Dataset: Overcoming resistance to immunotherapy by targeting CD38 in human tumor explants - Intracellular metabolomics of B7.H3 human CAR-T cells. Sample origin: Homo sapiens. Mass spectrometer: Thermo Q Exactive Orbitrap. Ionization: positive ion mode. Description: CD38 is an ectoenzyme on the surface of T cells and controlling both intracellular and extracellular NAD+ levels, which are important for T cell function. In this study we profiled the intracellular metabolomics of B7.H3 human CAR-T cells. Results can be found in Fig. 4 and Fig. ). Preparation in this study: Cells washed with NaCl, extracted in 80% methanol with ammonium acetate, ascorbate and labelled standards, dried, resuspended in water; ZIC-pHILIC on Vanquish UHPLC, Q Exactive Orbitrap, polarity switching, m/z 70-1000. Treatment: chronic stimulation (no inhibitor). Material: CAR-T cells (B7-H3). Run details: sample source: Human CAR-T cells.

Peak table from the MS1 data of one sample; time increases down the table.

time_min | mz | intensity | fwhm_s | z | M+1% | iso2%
7.10 | 197.045 | 2.5e5 | 9 | - | - | -
7.10 | 311.135 | 2.3e5 | 21 | - | - | -
7.12 | 296.149 | 1.0e6 | 8 | - | - | -
7.12 | 391.087 | 9.1e5 | 9 | - | - | -
7.12 | 200.056 | 5.3e5 | 16 | - | - | -
7.12 | 139.087 | 3.2e5 | 15 | - | - | -
7.12 | 169.097 | 2.9e5 | 23 | - | - | -
7.12 | 343.114 | 2.7e5 | 15 | - | - | -
7.12 | 310.103 | 2.7e5 | 12 | - | - | -
7.12 | 124.104 | 2.5e5 | 8 | - | - | -
7.12 | 257.113 | 2.5e5 | 19 | - | - | -
7.12 | 260.076 | 2.3e5 | 13 | - | - | -
7.14 | 171.040 | 8.6e5 | 8 | - | - | -
7.14 | 290.135 | 7.1e5 | 8 | - | - | -
7.14 | 179.043 | 6.9e5 | 9 | - | - | -
7.14 | 260.124 | 6.2e5 | 16 | - | - | -
7.14 | 110.071 | 4.8e5 | 16 | - | - | -
7.14 | 158.058 | 4.6e5 | 7 | - | - | -
7.14 | 188.103 | 4.0e5 | 10 | - | - | -
7.14 | 268.129 | 3.4e5 | 44 | - | - | -
7.14 | 362.232 | 3.1e5 | 6 | - | - | -
7.14 | 307.114 | 2.9e5 | 20 | - | - | -
7.14 | 184.206 | 2.8e5 | 12 | - | - | -
7.14 | 230.102 | 2.5e5 | 9 | - | - | -
7.16 | 292.114 | 2.1e6 | 10 | - | - | -
7.16 | 73.076 | 8.0e5 | 14 | - | - | -
7.16 | 203.067 | 6.7e5 | 14 | - | - | -
7.16 | 294.082 | 4.2e5 | 14 | - | - | -
7.16 | 236.116 | 2.7e5 | 9 | - | - | -
7.16 | 191.093 | 2.4e5 | 8 | - | - | -
7.18 | 123.097 | 2.2e6 | 10 | - | - | -
7.18 | 233.113 | 1.1e6 | 15 | - | - | -
7.18 | 282.083 | 8.6e5 | 10 | - | - | -
7.18 | 120.061 | 5.8e5 | 6 | - | - | -
7.18 | 165.127 | 4.1e5 | 9 | - | - | -
7.18 | 76.088 | 3.4e5 | 10 | - | - | -
7.18 | 332.079 | 3.2e5 | 9 | - | - | -
7.18 | 177.066 | 3.2e5 | 21 | - | - | -
7.18 | 212.085 | 3.1e5 | 15 | - | - | -
7.18 | 212.087 | 2.6e5 | 8 | - | - | -
7.18 | 242.077 | 2.5e5 | 15 | - | - | -
7.20 | 113.071 | 1.6e6 | 17 | - | - | -
7.20 | 194.085 | 1.3e6 | 96 | - | - | -
7.20 | 325.064 | 9.3e5 | 12 | - | - | -
7.20 | 187.072 | 9.2e5 | 17 | - | - | -
7.20 | 205.082 | 6.9e5 | 10 | - | - | -
7.20 | 297.119 | 5.3e5 | 16 | - | - | -
7.20 | 191.103 | 4.1e5 | 16 | - | - | -
7.20 | 299.119 | 4.0e5 | 13 | - | - | -
7.20 | 306.082 | 3.1e5 | 17 | - | - | -
7.22 | 260.113 | 1.9e6 | 10 | 1 | 10 | -
7.22 | 165.114 | 1.2e6 | 12 | - | - | -
7.22 | 85.029 | 8.7e5 | 14 | - | - | -
7.22 | 358.197 | 3.8e5 | 12 | - | - | -
7.22 | 198.043 | 3.4e5 | 14 | - | - | -
7.22 | 220.129 | 2.6e5 | 10 | - | - | -
7.22 | 205.065 | 2.4e5 | 17 | - | - | -
7.22 | 120.101 | 2.4e5 | 14 | - | - | -
7.24 | 224.039 | 7.7e5 | 15 | - | - | -
7.24 | 122.078 | 5.7e5 | 12 | - | - | -
7.24 | 133.061 | 3.7e5 | 12 | - | - | -
7.24 | 218.066 | 2.5e5 | 33 | - | - | -
7.26 | 103.039 | 1.6e6 | 13 | - | - | -
7.26 | 244.094 | 1.2e6 | 17 | - | - | -
7.26 | 116.066 | 5.7e5 | 6 | - | - | -
7.26 | 182.056 | 3.7e5 | 8 | - | - | -
7.26 | 161.092 | 3.4e5 | 23 | - | - | -
7.26 | 98.071 | 2.7e5 | 20 | - | - | -
7.28 | 84.045 | 2.2e6 | 13 | - | - | -
7.28 | 183.077 | 1.9e6 | 23 | 1 | 10 | -
7.28 | 154.098 | 8.3e5 | 29 | - | - | -
7.28 | 156.102 | 7.5e5 | 14 | - | - | -
7.28 | 128.034 | 6.2e5 | 10 | - | - | -
7.28 | 288.119 | 4.5e5 | 17 | - | - | -
7.28 | 117.068 | 4.2e5 | 6 | - | - | -
7.28 | 181.061 | 3.7e5 | 19 | - | - | -
7.28 | 250.119 | 3.6e5 | 21 | - | - | -
7.28 | 146.062 | 2.3e5 | 15 | - | - | -
7.30 | 122.079 | 1.4e6 | 13 | - | - | -
7.30 | 116.074 | 1.1e6 | 15 | - | - | -
7.30 | 116.066 | 1.0e6 | 9 | - | - | -
7.30 | 90.055 | 9.2e5 | 15 | - | - | -
7.30 | 120.069 | 5.4e5 | 14 | - | - | -
7.30 | 122.048 | 4.2e5 | 7 | - | - | -
7.30 | 120.072 | 3.6e5 | 13 | - | - | -
7.30 | 294.133 | 3.0e5 | 10 | - | - | -
7.31 | 116.076 | 6.4e5 | 15 | - | - | -
7.31 | 137.082 | 3.3e5 | 15 | - | - | -
7.31 | 128.082 | 2.3e5 | 14 | - | - | -
7.33 | 157.097 | 6.7e5 | 15 | - | - | -
7.33 | 74.072 | 3.3e5 | 13 | - | - | -
7.35 | 163.111 | 9.1e5 | 15 | - | - | -
7.35 | 327.158 | 5.1e5 | 14 | - | - | -
7.35 | 333.172 | 4.9e5 | 16 | - | - | -
7.37 | 121.088 | 1.9e6 | 13 | 1 | 14 | 23
7.37 | 161.056 | 5.1e5 | 12 | - | - | -
7.37 | 257.149 | 2.8e5 | 16 | - | - | -
7.39 | 241.155 | 2.1e6 | 20 | 1 | 11 | -
7.39 | 203.139 | 6.4e5 | 10 | - | - | -
7.39 | 183.040 | 2.7e5 | 23 | - | - | -
